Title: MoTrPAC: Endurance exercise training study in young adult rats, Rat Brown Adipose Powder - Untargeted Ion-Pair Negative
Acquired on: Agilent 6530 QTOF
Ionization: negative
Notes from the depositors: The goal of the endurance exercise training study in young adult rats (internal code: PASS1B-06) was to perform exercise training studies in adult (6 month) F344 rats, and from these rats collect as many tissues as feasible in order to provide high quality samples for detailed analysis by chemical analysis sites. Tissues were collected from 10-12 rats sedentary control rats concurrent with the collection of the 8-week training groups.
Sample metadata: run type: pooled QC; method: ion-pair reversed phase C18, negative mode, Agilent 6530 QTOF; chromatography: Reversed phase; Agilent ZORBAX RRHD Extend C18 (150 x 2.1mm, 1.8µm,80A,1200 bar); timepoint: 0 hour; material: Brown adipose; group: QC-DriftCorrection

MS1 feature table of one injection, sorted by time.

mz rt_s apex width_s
1192.662 557 2.4e3 6
523.013 558 5.2e3 10
768.127 558 5.2e3 11
309.954 558 3.7e3 10
903.069 558 3.6e3 6
181.947 558 3.6e3 9
232.011 558 3.3e3 11
676.064 559 9.6e3 6
163.937 559 4.9e3 7
1120.117 559 4.9e3 5
295.006 559 4.8e3 7
909.082 559 4.6e3 5
528.023 559 4.4e3 6
506.042 559 2.7e3 6
846.158 560 1.1e4 4
1057.192 560 9.9e3 5
635.121 560 5.3e3 5
1079.175 560 4.1e3 5
124.984 560 3.3e3 5
761.041 560 2.5e3 5
868.140 560 2.2e3 4
837.088 561 7.7e3 4
698.117 561 7.1e3 5
1009.101 561 6.3e3 5
1026.141 561 5.7e3 4
1048.123 561 4.9e3 4
987.119 561 4.9e3 5
626.051 561 4.2e3 5
689.048 561 3.4e3 4
1070.104 561 2.2e3 4
622.069 562 7.1e3 6
820.048 562 4.8e3 5
672.008 562 4.1e3 8
1031.083 562 3.2e3 4
1179.194 562 3.0e3 5
1192.104 562 2.3e3 5
1131.103 563 1.2e4 5
133.014 563 8.1e3 6
1153.083 563 4.8e3 5
1170.124 563 4.2e3 5
1028.147 563 3.8e3 8
650.027 563 2.6e3 5
1072.109 563 2.3e3 10
817.111 564 4.5e3 7
289.018 564 3.6e3 4
704.043 565 4.8e3 7
706.001 565 3.7e3 7
691.052 566 8.8e3 8
861.074 566 8.2e3 9
707.017 566 6.8e3 7
953.137 566 3.8e3 8
710.059 566 3.3e3 8
946.052 566 2.5e3 7
798.011 567 4.8e3 8
1142.119 567 3.7e3 5
614.132 567 3.1e3 5
726.032 567 2.9e3 8
975.119 567 2.3e3 8
174.041 570 9.7e3 5
259.019 570 4.9e3 5
782.144 570 3.4e3 8
663.088 570 2.9e3 6
698.123 571 6.8e3 6
799.110 572 3.1e3 6
431.034 572 2.4e3 13
610.058 573 3.8e3 5
217.004 573 3.7e3 28
821.093 573 3.5e3 6
514.325 573 3.2e3 5
695.036 573 2.9e3 6
673.053 574 7.8e3 7
219.978 574 2.9e3 10
467.092 575 6.7e3 5
124.985 575 4.6e3 23
703.062 575 3.0e3 6
161.914 575 2.8e3 9
143.992 575 2.2e3 10
640.068 576 3.1e3 6
225.927 576 2.4e3 10
725.046 576 2.3e3 5
141.017 577 2.6e3 22
749.190 578 3.1e3 7
791.082 579 7.9e3 7
750.001 579 6.6e3 7
834.980 579 3.7e3 7
813.064 579 2.8e3 9
919.958 579 2.3e3 5
1183.081 580 5.9e3 6
659.009 580 5.5e3 7
1155.087 580 3.7e3 6
1177.066 580 3.4e3 6
905.127 580 3.1e3 7
656.031 580 2.8e3 6
662.049 580 2.8e3 6
576.075 580 2.6e3 7
682.128 581 1.0e4 11
788.068 581 1.0e4 5
810.050 581 5.1e3 5
687.050 581 4.5e3 6
382.100 581 4.0e3 6
834.089 581 2.6e3 5
657.989 581 2.6e3 7
1001.088 582 1.1e4 5
1023.071 582 6.2e3 5
207.015 582 3.2e3 7
1045.050 582 3.0e3 5
135.031 582 2.7e3 7
160.044 583 8.8e3 5
962.066 583 3.3e3 5
464.000 583 2.5e3 6
245.023 584 5.4e3 5
115.004 584 4.6e3 5
526.995 584 4.1e3 6
242.047 584 3.4e3 5
678.097 585 3.8e3 6
487.974 585 3.2e3 6
504.078 585 2.2e3 6
184.987 586 5.5e3 5
137.039 586 4.2e3 5
130.945 586 3.3e3 20
827.046 587 1.1e4 4
764.053 587 1.0e4 4
442.067 587 9.7e3 3
457.017 587 7.1e3 4
59.015 587 6.7e3 9
369.278 587 4.5e3 6
379.073 587 4.1e3 5
928.061 587 4.1e3 4
543.084 587 3.9e3 4
381.987 587 2.8e3 5
195.994 587 2.7e3 4
953.104 587 2.7e3 4
477.040 588 2.9e3 5
124.009 588 2.6e3 4
1057.955 589 1.2e4 4
575.008 589 4.5e3 4
1079.934 589 4.1e3 4
216.911 590 6.0e3 5
336.861 590 4.1e3 4
670.049 590 3.1e3 9
444.025 590 2.4e3 12
456.810 590 2.3e3 4
1001.987 591 8.1e3 4
860.053 591 3.1e3 4
1121.935 591 3.1e3 4
1099.954 591 3.0e3 4
973.124 591 2.7e3 5
904.019 592 8.7e3 5
760.073 592 5.9e3 5
800.037 592 2.7e3 5
696.145 593 7.6e3 15
806.050 593 6.9e3 4
1124.063 593 4.3e3 4
926.002 593 2.5e3 3
424.126 593 2.3e3 5
1011.180 593 2.2e3 7
662.103 594 9.0e3 6
1026.095 594 7.8e3 4
545.973 594 6.7e3 8
1189.114 594 6.4e3 4
540.055 594 5.8e3 6
771.077 594 5.2e3 5
725.099 594 3.8e3 7
749.095 594 2.5e3 5
436.957 594 2.3e3 5
1135.111 595 8.2e3 5
1129.096 595 3.4e3 6
360.972 595 2.9e3 6
951.022 595 2.8e3 4
1157.093 595 2.6e3 4
788.001 596 7.8e3 5
1193.049 596 5.7e3 5
973.002 596 4.5e3 4
1089.132 596 4.3e3 6
969.100 596 3.7e3 5
905.964 596 3.5e3 5
637.058 596 3.4e3 8
994.983 596 2.7e3 5
525.949 596 2.7e3 6
1111.111 596 2.5e3 5
809.985 596 2.3e3 5
657.058 597 6.3e3 6
594.062 597 5.6e3 6
530.007 597 5.1e3 7
441.041 597 3.8e3 6
526.967 597 3.7e3 8
868.070 597 2.7e3 4
532.982 598 1.2e4 8
1021.091 598 9.8e3 6
918.997 598 5.4e3 6
891.007 598 4.0e3 7
617.960 598 3.1e3 8
1043.073 598 2.8e3 6
980.931 598 2.7e3 5
780.035 599 6.9e3 4
553.902 599 3.7e3 6
773.086 599 3.0e3 8
550.902 599 2.8e3 5
802.017 599 2.6e3 5
912.984 599 2.4e3 6
